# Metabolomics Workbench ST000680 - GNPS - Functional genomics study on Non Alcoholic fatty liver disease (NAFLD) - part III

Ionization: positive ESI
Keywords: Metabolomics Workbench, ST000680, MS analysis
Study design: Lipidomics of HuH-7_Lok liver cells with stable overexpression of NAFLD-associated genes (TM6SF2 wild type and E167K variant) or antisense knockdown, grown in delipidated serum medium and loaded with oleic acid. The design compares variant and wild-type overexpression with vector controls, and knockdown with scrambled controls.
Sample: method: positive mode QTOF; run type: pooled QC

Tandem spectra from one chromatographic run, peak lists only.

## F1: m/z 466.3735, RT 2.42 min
n;mass/charge;INTENSITY %
1;59.0635;5
2;87.0400;3
3;89.0629;5
4;119.0825;4
5;133.0872;4
6;147.0793;2
7;177.1169;2
8;195.1113;5
9;220.1237;9
10;221.1282;21
11;223.1569;2
12;224.1500;4
13;235.1106;4
14;235.1492;15
15;236.1202;2
16;236.1529;28
17;237.1553;4
18;237.1751;4
19;238.1696;8
20;239.1481;20
21;267.1436;13
22;282.1098;8
23;305.2296;5
24;314.1220;4
25;314.1420;2
26;331.1551;12
27;332.1490;33
28;346.2017;3
29;346.2164;9
30;348.3076;10
31;393.0791;2
32;406.1863;6
33;406.2568;4
34;413.3351;4
35;425.2994;6
36;466.3747;100

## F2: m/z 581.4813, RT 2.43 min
n;mass/charge;INTENSITY %
1;59.0639;4
2;173.1367;2
3;184.1083;1
4;194.1632;2
5;212.1655;5
6;301.1384;27
7;301.1667;1
8;302.1449;36
9;303.1458;29
10;303.1773;1
11;317.2919;1
12;325.2137;1
13;327.2353;1
14;333.2603;1
15;335.2906;2
16;352.3211;6
17;440.3333;7
18;479.2386;1
19;521.1735;1
20;521.1854;7
21;521.2560;2
22;521.2802;2
23;523.2445;1
24;558.2102;2
25;561.1987;4
26;563.5250;5
27;581.4773;100

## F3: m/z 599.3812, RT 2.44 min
n;mass/charge;INTENSITY %
1;59.0653;7
2;107.0437;3
3;107.0502;4
4;163.1150;5
5;179.1089;4
6;214.2261;3
7;217.0567;3
8;217.1578;10
9;219.1727;84
10;257.2436;4
11;261.0445;22
12;308.1277;68
13;321.1795;7
14;321.2024;9
15;321.2362;6
16;343.1929;10
17;364.1745;13
18;437.1831;12
19;470.2241;100
20;479.1896;33
21;498.2986;6
22;526.2863;61
23;526.3068;19
24;531.2839;9
25;537.1638;3
26;539.1316;20
27;539.1971;8
28;554.3694;5
29;555.2430;14
30;581.5050;16
31;581.5242;17
32;582.3521;13
33;582.4755;12
34;597.8043;3

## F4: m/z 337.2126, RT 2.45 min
n;mass/charge;INTENSITY %
1;59.0625;100
2;84.0752;2
3;95.0808;2
4;123.1169;2
5;147.1118;1
6;216.9489;4
7;253.1803;2
8;273.2560;2
9;279.0868;3
10;295.1735;2
11;320.2890;2
12;337.2109;75

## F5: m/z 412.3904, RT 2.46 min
n;mass/charge;INTENSITY %
1;59.0624;26
2;128.9508;1
3;149.0664;1
4;180.0678;1
5;311.2989;1
6;327.2159;1
7;368.2256;1
8;376.3189;39
9;394.2437;2
10;412.3898;100

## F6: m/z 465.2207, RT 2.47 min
n;mass/charge;INTENSITY %
1;59.0598;3
2;131.0808;7
3;145.0970;3
4;165.0488;2
5;197.0760;8
6;208.1313;3
7;220.1213;36
8;221.1350;5
9;223.1512;18
10;225.0683;3
11;235.1495;100
12;236.1494;2
13;237.1629;33
14;259.1235;3
15;281.1089;5
16;299.1125;7
17;301.1275;5
18;313.1370;5
19;322.3044;6
20;330.0868;4
21;331.1448;86
22;345.2048;5
23;345.2188;9
24;347.3114;4
25;361.2057;14
26;364.1986;3
27;364.2705;2
28;364.2860;2
29;403.2137;5
30;404.2169;3
31;405.1843;3
32;405.2064;6
33;405.2327;3
34;405.2422;2
35;405.3002;2
36;447.3622;3

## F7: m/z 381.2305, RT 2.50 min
n;mass/charge;INTENSITY %
1;102.1278;2
2;321.2099;100
3;322.2099;4
4;339.2195;1
5;363.2991;2
6;381.2333;10

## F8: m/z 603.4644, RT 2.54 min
n;mass/charge;INTENSITY %
1;59.0648;1
2;250.1794;16
3;320.1880;2
4;321.2086;100
5;339.2201;4
6;376.3065;5
7;603.4590;97

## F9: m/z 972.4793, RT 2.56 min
n;mass/charge;INTENSITY %
1;525.1795;4
2;581.2417;21
3;582.2437;2
4;635.2745;1
5;637.3030;100
6;638.3109;15
7;654.3302;43
8;655.3350;5
9;972.4780;27

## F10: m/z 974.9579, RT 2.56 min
n;mass/charge;INTENSITY %
1;525.1793;2
2;581.2412;14
3;582.2430;2
4;637.3043;100
5;638.3076;14
6;639.3077;8
7;640.3140;4
8;641.3169;1
9;654.3296;22
10;655.3344;4
11;656.3397;2
12;657.3356;1
13;659.2853;71
14;660.2890;4
15;966.4418;5
16;974.9564;74

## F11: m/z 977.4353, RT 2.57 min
n;mass/charge;INTENSITY %
1;637.3079;2
2;638.3073;2
3;639.3074;2
4;640.3159;1
5;659.2847;100
6;660.2858;8
7;661.2932;2
8;977.4335;90

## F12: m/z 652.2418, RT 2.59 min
n;mass/charge;INTENSITY %
1;184.0732;11
2;185.0780;3
3;186.0708;2
4;295.2014;2
5;493.1736;2
6;579.2396;5
7;581.2613;3
8;634.4166;2
9;635.2864;100
10;637.2762;4
11;637.2977;10
12;643.3312;6
13;644.3102;12

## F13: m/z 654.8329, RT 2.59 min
n;mass/charge;INTENSITY %
1;337.0239;8
2;393.0870;7
3;469.1176;5
4;525.1799;22
5;526.1844;4
6;581.2411;71
7;582.2462;17
8;635.2750;1
9;637.3030;100
10;638.3090;60
11;654.8301;3

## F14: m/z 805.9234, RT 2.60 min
n;mass/charge;INTENSITY %
1;321.2029;2
2;321.2183;12
3;525.1702;8
4;525.1952;3
5;581.2358;34
6;581.2676;16
7;637.3086;100
8;656.2759;35
9;656.3248;6
10;659.2652;7
11;675.2767;11
12;769.3990;3
13;797.3670;32
14;797.4055;58

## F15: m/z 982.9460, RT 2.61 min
n;mass/charge;INTENSITY %
1;581.2399;11
2;582.2537;2
3;637.3029;96
4;638.3058;6
5;654.3282;25
6;655.3259;2
7;659.2986;2
8;675.2565;100
9;676.2420;2
10;676.2700;3
11;676.2880;2
12;982.9415;45

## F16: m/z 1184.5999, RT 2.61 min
n;mass/charge;INTENSITY %
1;119.0869;2
2;263.1281;1
3;307.1180;2
4;397.1990;5
5;411.1791;3
6;531.2726;100
7;548.3003;13
8;637.3010;5
9;654.3317;2
10;1184.5930;46

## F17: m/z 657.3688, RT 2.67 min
n;mass/charge;INTENSITY %
1;395.0940;1
2;525.1815;1
3;526.1792;1
4;527.1846;4
5;528.1868;6
6;581.2382;5
7;582.2491;4
8;583.2487;10
9;584.2510;28
10;637.3050;13
11;638.3073;12
12;639.3068;7
13;640.3138;100
14;654.3312;2
15;655.3341;2

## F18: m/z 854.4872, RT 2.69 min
n;mass/charge;INTENSITY %
1;581.2396;14
2;635.2698;1
3;637.3022;100
4;638.3139;4
5;654.3246;62
6;654.8398;2
7;655.3373;2
8;735.2714;2
9;794.2425;1
10;794.2919;2

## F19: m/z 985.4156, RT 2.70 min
n;mass/charge;INTENSITY %
1;349.2697;3
2;581.2238;1
3;582.2403;1
4;637.2935;4
5;637.3124;4
6;638.2867;5
7;638.3159;5
8;639.3024;3
9;654.3216;1
10;654.3360;3
11;654.3722;1
12;655.3239;7
13;655.3620;1
14;659.2847;68
15;660.2789;1
16;660.3036;2
17;667.2724;1
18;675.2594;72
19;676.2352;1
20;676.2686;3
21;677.2557;2
22;677.2842;1
23;679.2425;1
24;923.3466;1
25;966.9136;2
26;976.9585;1
27;985.4208;100

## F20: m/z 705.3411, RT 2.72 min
n;mass/charge;INTENSITY %
1;69.0464;9
2;184.0695;2
3;185.0831;1
4;219.1732;2
5;398.3445;1
6;497.3124;1
7;563.1776;1
8;579.1746;1
9;582.2493;1
10;586.3056;2
11;632.3358;1
12;638.2958;1
13;643.2424;1
14;643.3318;1
15;644.3062;3
16;645.2736;1
17;645.3165;15
18;645.4894;2
19;659.2827;1
20;661.1182;1
21;661.1654;1
22;662.3120;1
23;663.3173;1
24;663.3611;1
25;664.2628;3
26;664.3094;3
27;669.2066;1
28;670.3755;1
29;670.4633;1
30;675.2903;1
31;687.4539;2
32;688.5294;1
33;696.9155;2
34;705.3409;100

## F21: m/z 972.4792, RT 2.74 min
n;mass/charge;INTENSITY %
1;525.1762;2
2;581.2407;15
3;637.3036;100
4;638.3076;7
5;654.3303;30
6;655.3342;2
7;972.4772;26

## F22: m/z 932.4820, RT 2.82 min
n;mass/charge;INTENSITY %
1;279.1603;1
2;525.1697;1
3;581.2427;12
4;637.3028;100
5;654.3284;50
6;932.4816;14

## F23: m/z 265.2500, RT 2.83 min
n;mass/charge;INTENSITY %
1;65.0374;1
2;69.0706;3
3;93.0294;6
4;121.0259;6
5;121.1040;11
6;135.1187;3
7;149.0240;100
8;163.1411;3
9;182.1282;5
10;205.0808;3
11;205.0925;3
12;247.2348;11
13;265.2507;66

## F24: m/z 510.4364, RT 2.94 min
n;mass/charge;INTENSITY %
1;57.0718;1
2;89.0623;2
3;117.0885;1
4;133.0897;3
5;141.1599;1
6;169.9862;1
7;177.1120;4
8;184.0758;2
9;219.1684;1
10;221.1369;1
11;239.1375;1
12;283.1746;17
13;292.2001;2
14;297.1887;1
15;309.2388;1
16;343.2369;1
17;357.2685;1
18;469.3173;1
19;492.3577;4
20;493.4072;35
21;510.4366;100

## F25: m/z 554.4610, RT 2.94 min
n;mass/charge;INTENSITY %
1;73.0492;2
2;133.0854;2
3;177.1099;1
4;190.9985;1
5;207.0323;11
6;223.0629;25
7;265.0205;1
8;266.9988;19
9;281.0508;22
10;297.0830;6
11;299.2952;1
12;341.0182;4
13;355.0695;69
14;371.1018;100
15;420.1835;4
16;429.0827;2
17;445.1174;2
18;503.1051;1
19;519.1365;5
20;537.1497;10
21;537.4377;16
22;554.4624;39

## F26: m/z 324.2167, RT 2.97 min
n;mass/charge;INTENSITY %
1;57.0432;2
2;84.0833;2
3;93.0687;4
4;101.0575;1
5;113.0581;2
6;149.0240;34
7;149.1306;2
8;205.0734;2
9;205.0842;8
10;242.2489;8
11;271.2365;4
12;279.0932;3
13;279.1559;33
14;289.1479;11
15;307.1846;6
16;307.2477;4
17;324.2141;100

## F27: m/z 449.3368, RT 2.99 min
n;mass/charge;INTENSITY %
1;59.0640;31
2;88.1121;1
3;121.1030;1
4;367.2725;5
5;367.2887;1
6;368.3382;15
7;386.3442;10
8;386.3668;7
9;414.2927;5
10;414.3337;15
11;414.3521;10
12;449.3366;100

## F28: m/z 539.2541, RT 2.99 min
n;mass/charge;INTENSITY %
1;107.0471;4
2;107.0639;1
3;121.0603;4
4;131.0488;3
5;131.0838;5
6;141.0659;6
7;144.0571;2
8;145.0609;6
9;159.0798;22
10;175.0151;13
11;223.0667;1
12;231.0698;4
13;231.0879;2
14;253.1159;3
15;261.1126;8
16;373.0987;13
17;461.2677;5
18;479.2533;13
19;483.1875;12
20;539.2548;100

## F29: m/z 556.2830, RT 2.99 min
n;mass/charge;INTENSITY %
1;73.0476;3
2;159.0820;6
3;175.0173;2
4;207.0312;7
5;209.0289;7
6;223.0638;20
7;224.0590;7
8;225.0629;16
9;231.0816;4
10;267.0010;12
11;268.9946;13
12;281.0520;15
13;282.0515;6
14;283.0481;15
15;297.0798;4
16;299.0842;4
17;317.0985;5
18;341.0290;2
19;343.0167;5
20;355.0699;25
21;356.0721;13
22;357.0681;66
23;371.0993;38
24;371.2195;3
25;372.1068;25
26;373.0990;100
27;431.0787;2
28;447.1203;6
29;483.1730;2
30;483.1992;4
31;505.1032;4
32;521.1236;5
33;521.1462;3
34;539.1525;17
35;539.2521;42
36;539.4257;3

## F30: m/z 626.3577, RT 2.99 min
n;mass/charge;INTENSITY %
1;88.1123;12
2;565.9861;3
3;608.4378;3
4;608.5475;8
5;626.3636;100

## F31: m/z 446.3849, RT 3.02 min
n;mass/charge;INTENSITY %
1;59.0629;21
2;60.0562;1
3;60.0639;6
4;60.0832;1
5;355.2329;2
6;411.3014;5
7;411.3229;3
8;429.3394;5
9;430.1104;3
10;446.3850;100

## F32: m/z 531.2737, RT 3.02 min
n;mass/charge;INTENSITY %
1;91.0555;1
2;111.0454;1
3;117.0703;1
4;119.0857;39
5;133.0644;8
6;135.0808;1
7;157.1034;1
8;199.1105;1
9;217.1260;1
10;235.1478;2
11;237.1626;1
12;243.1010;2
13;247.1334;1
14;261.1092;1
15;263.1264;7
16;277.1088;1
17;279.1194;1
18;307.1159;4
19;397.1991;10
20;411.1804;7
21;529.5750;1
22;531.2740;100

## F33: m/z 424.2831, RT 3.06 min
n;mass/charge;INTENSITY %
1;89.0613;1
2;96.9923;2
3;149.0182;1
4;222.1249;3
5;237.1485;27
6;239.1468;3
7;265.1432;2
8;266.1488;13
9;323.2105;1
10;323.2248;3
11;323.2504;1
12;378.2661;1
13;383.2395;1
14;389.3241;1
15;389.3378;2
16;389.3543;1
17;407.3344;5
18;407.3716;1
19;422.2648;8
20;424.2795;100

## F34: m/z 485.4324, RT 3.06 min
n;mass/charge;INTENSITY %
1;71.0578;6
2;71.0674;20
3;88.1207;6
4;100.1148;43
5;129.0721;7
6;297.1558;4
7;339.3135;100
8;382.3448;32
9;411.2279;4
10;427.3350;17
11;450.3361;22
12;468.3476;58

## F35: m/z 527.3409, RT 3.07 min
n;mass/charge;INTENSITY %
1;59.0601;2
2;245.0761;6
3;245.0840;1
4;245.0984;1
5;467.1952;2
6;518.8908;3
7;518.9058;2
8;527.3399;100

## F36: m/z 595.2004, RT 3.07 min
n;mass/charge;INTENSITY %
1;59.0613;22
2;317.1098;71
3;317.1549;8
4;363.1772;6
5;364.1731;11
6;472.8377;6
7;535.3279;47
8;554.2436;21
9;595.1984;100

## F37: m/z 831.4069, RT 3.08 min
n;mass/charge;INTENSITY %
1;184.0720;2
2;301.1432;22
3;419.1763;2
4;531.2589;3
5;531.2979;1
6;532.2874;3
7;553.2556;100
8;654.4823;1
9;773.4165;1
10;813.5117;3
11;813.5913;1
12;814.5325;1
13;831.4063;31

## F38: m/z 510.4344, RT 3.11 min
n;mass/charge;INTENSITY %
1;89.0621;3
2;117.0895;1
3;125.0794;1
4;125.1100;2
5;133.0850;2
6;133.0961;1
7;159.1098;1
8;177.1107;3
9;184.0700;2
10;219.1336;1
11;221.1425;2
12;232.1400;3
13;239.1466;1
14;283.1751;8
15;299.2929;4
16;335.2927;1
17;343.2380;2
18;343.3158;2
19;358.2699;1
20;367.2735;1
21;367.2870;1
22;409.2502;1
23;409.2673;2
24;448.2395;2
25;450.2745;2
26;450.2864;3
27;451.3062;1
28;469.1748;2
29;469.2634;1
30;469.2849;1
31;475.4137;2
32;492.4622;4
33;493.2283;1
34;493.3206;1
35;493.4089;47
36;510.4351;100

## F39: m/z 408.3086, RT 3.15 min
n;mass/charge;INTENSITY %
1;57.0737;3
2;71.0866;4
3;81.0194;4
4;89.0594;2
5;94.0272;2
6;113.1315;4
7;130.1571;2
8;133.0932;2
9;149.0233;100
10;167.0322;15
11;178.1157;5
12;192.1352;2
13;195.1203;7
14;206.1479;4
15;220.1622;3
16;221.1758;20
17;248.1700;2
18;249.2075;12
19;250.1784;24
20;251.0454;3
21;261.1540;2
22;266.1719;9
23;278.2066;9
24;279.1589;17
25;294.2035;4
26;362.3050;7
27;363.2561;2
28;367.2408;3
29;367.2707;2
30;367.2908;2
31;390.0501;3
32;391.2851;85
33;391.3260;3
34;391.3464;2
35;406.2951;4
36;408.3134;60

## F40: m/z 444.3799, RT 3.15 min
n;mass/charge;INTENSITY %
1;59.0635;27
2;88.1155;1
3;102.1307;1
4;166.0843;1
5;173.1267;1
6;185.1152;4
7;199.1422;1
8;297.2447;2
9;301.1325;1
10;309.1978;3
11;309.2141;3
12;309.2282;1
13;310.2137;30
14;315.2601;1
15;323.2251;8
16;324.2266;15
17;325.2278;1
18;328.2293;1
19;366.2366;1
20;384.2469;6
21;384.2673;2
22;403.2560;1
23;409.3598;2
24;409.4169;1
25;427.3430;3
26;427.3626;5
27;444.3784;100
